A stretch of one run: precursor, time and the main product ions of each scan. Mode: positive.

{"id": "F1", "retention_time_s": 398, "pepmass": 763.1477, "mass": [86.0985,125.0001,184.0736,185.0765,186.0778,760.1766,761.5860], "intensity": [2.5,5.5,100.0,29.7,11.4,3.1,9.9]}

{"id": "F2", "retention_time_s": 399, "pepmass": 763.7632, "mass": [125.0002,184.0739,185.0767,186.0780,187.0813,761.1721], "intensity": [3.8,100.0,44.3,34.1,4.7,7.2]}

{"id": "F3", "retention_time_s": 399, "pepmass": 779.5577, "mass": [124.9996,184.0740,185.0756,186.0797,445.2749,478.2740,478.3285,504.3428,577.5275,596.5378,638.5311,651.4384,720.5309,739.4532,763.6018,777.0833,777.1207,779.5629], "intensity": [3.1,20.3,7.4,7.4,3.9,2.4,12.3,18.3,5.3,15.1,3.4,9.3,18.6,2.9,5.8,3.5,2.6,100.0]}

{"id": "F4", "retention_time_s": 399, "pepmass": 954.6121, "mass": [184.0732,760.5861,954.6147], "intensity": [12.1,100.0,19.8]}

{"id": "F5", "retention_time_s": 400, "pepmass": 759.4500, "mass": [86.1011,124.9986,184.0732,185.0761,186.0782,757.1243,757.1731], "intensity": [1.4,3.9,100.0,18.6,3.4,2.4,8.5]}

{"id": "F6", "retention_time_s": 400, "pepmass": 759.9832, "mass": [86.0977,125.0001,184.0734,185.0767,186.0777,741.6165,757.1859,757.2260,758.1656,758.2234], "intensity": [1.8,4.2,100.0,21.4,8.4,3.6,1.1,1.0,2.0,1.4]}

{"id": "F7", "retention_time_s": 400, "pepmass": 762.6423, "mass": [86.0983,125.0002,184.0737,185.0765,186.0778,760.1688], "intensity": [2.0,4.4,100.0,40.5,17.7,7.8]}

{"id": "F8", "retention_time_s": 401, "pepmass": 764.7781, "mass": [184.0735,185.0759,186.0776,187.0813,253.2522,327.2893,340.2844,577.6923,579.5340,623.5001,762.5825], "intensity": [27.8,13.7,13.5,3.5,1.4,1.6,1.8,1.1,100.0,1.1,1.0]}

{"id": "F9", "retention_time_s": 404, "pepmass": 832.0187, "mass": [184.0741,184.0982,185.0764,186.0720,810.6014,811.5947], "intensity": [100.0,4.4,27.9,1.5,18.8,24.4]}

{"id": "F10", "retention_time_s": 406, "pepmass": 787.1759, "mass": [86.0987,125.0011,166.0627,184.0740,185.0772,524.3685,784.1019], "intensity": [2.9,5.7,1.2,100.0,1.3,1.1,3.0]}

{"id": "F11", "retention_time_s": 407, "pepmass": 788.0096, "mass": [86.0981,125.0001,166.0624,184.0735,185.0761,785.0992], "intensity": [2.7,6.0,1.0,100.0,19.7,3.8]}

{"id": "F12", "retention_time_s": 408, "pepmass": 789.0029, "mass": [86.0988,125.0001,184.0735,185.0761,186.0775,786.1072], "intensity": [2.2,5.0,100.0,29.1,10.2,3.9]}

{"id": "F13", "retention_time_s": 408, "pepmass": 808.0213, "mass": [86.1060,124.9989,184.0727,185.0753,186.0755,186.0848,786.5866,786.6108,787.5901,787.6244,788.5947,788.6174], "intensity": [1.6,7.4,100.0,25.2,3.1,2.4,12.9,12.1,20.8,12.9,12.1,7.3]}

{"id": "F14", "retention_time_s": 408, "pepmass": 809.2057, "mass": [124.9990,146.9855,184.0730,603.5201,625.5195,749.4818,749.5004,749.5278,750.5087,790.6238,791.6534,807.0536], "intensity": [9.0,4.4,100.0,6.0,15.2,8.3,11.5,11.6,12.5,5.1,3.4,1.7]}

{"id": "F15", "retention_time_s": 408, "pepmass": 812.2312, "mass": [86.0984,125.0002,184.0734,185.0761,809.0236,810.5975], "intensity": [2.7,5.9,100.0,16.1,3.4,2.7]}

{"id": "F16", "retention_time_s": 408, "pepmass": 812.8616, "mass": [86.0987,125.0004,184.0736,185.0761,186.0777,525.3735,526.3766,810.0344], "intensity": [2.5,6.4,100.0,46.8,20.1,1.5,1.4,11.8]}

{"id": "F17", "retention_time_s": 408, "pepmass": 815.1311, "mass": [86.0990,124.9973,184.0757,185.0777,186.0780,186.0983,187.0824], "intensity": [5.0,6.7,100.0,67.5,53.8,4.9,14.7]}

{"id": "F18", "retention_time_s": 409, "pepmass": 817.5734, "mass": [184.0763,502.3313,506.3563,526.3138,526.3342,634.5447,634.5820,675.4482,758.4924,817.5758], "intensity": [5.5,12.5,22.6,2.0,5.2,1.5,3.0,3.1,21.0,100.0]}

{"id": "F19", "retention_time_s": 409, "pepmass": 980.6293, "mass": [184.0737,786.5970,980.6307], "intensity": [12.1,100.0,14.2]}

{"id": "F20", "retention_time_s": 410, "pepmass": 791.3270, "mass": [184.0727,185.0753,186.0772,187.0790,188.0809,605.5597,606.5512,651.4979,651.5242,651.5413], "intensity": [100.0,44.8,42.6,16.7,5.4,9.7,25.5,5.0,4.2,21.8]}

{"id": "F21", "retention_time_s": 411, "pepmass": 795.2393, "mass": [124.9994,184.0734,651.5320,653.5363,654.5496,786.6006,787.5878], "intensity": [1.5,30.9,4.2,9.0,3.2,100.0,1.8]}

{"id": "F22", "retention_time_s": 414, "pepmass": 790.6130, "mass": [184.0734,185.0767,186.0777,187.0812,605.5491,627.5386,649.5135,747.4916,788.0959,790.6105], "intensity": [11.5,4.9,5.0,1.2,14.3,0.6,4.2,2.0,0.9,100.0]}

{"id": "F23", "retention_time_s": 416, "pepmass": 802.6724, "mass": [125.0003,184.0733,185.0779,186.0781,387.2872,416.2917,603.5353,661.5417,744.5901,784.6453,796.5717,800.1074], "intensity": [2.7,100.0,7.4,2.4,6.8,3.8,2.5,2.6,52.5,3.2,4.0,3.7]}

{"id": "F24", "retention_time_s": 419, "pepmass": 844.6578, "mass": [184.0737,534.3877,784.0980,784.5175,785.5315,786.6002,841.9489], "intensity": [63.5,3.0,2.5,2.0,6.8,100.0,2.5]}

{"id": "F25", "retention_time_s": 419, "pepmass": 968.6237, "mass": [184.0729,626.5892,774.6017,774.6666,844.6053], "intensity": [13.4,1.9,100.0,2.6,1.3]}

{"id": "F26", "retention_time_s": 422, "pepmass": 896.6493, "mass": [184.0732,528.3405,529.3585,799.5801,813.6161,836.5623,837.6074,838.6293,893.7789,896.6556], "intensity": [14.3,2.7,1.5,3.5,2.2,1.0,2.6,17.9,0.7,100.0]}

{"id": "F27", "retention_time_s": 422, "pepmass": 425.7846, "mass": [86.1018,163.0174,323.2272,344.1089,345.2106], "intensity": [3.0,6.2,2.9,9.0,100.0]}

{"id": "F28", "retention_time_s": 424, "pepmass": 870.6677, "mass": [184.0738,812.6166,870.6630], "intensity": [13.9,100.0,25.1]}

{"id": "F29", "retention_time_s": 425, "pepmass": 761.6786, "mass": [125.0004,184.0739,185.0765,186.0782,743.6339,759.2233], "intensity": [2.6,100.0,28.9,10.2,3.7,4.0]}

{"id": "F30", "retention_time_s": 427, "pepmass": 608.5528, "mass": [81.0723,109.1039,121.1029,123.1185,149.1297,219.2116,237.2201,245.2277,263.2365,309.2464,311.2593,337.2258,337.2741,339.2868,499.4508,573.4860,591.4985], "intensity": [1.2,1.3,1.3,1.1,1.2,1.1,2.0,1.8,3.4,1.3,66.3,1.3,62.8,2.0,1.5,100.0,23.4]}

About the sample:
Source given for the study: Homo sapiens/Rattus norvegicus
Study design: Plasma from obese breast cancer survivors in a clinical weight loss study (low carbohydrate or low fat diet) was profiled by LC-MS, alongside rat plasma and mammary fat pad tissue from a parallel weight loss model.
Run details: method: QTOF positive mode
Study: Metabolomics Workbench ST000661 - GNPS - CHOICE clinical weight loss study
Accession: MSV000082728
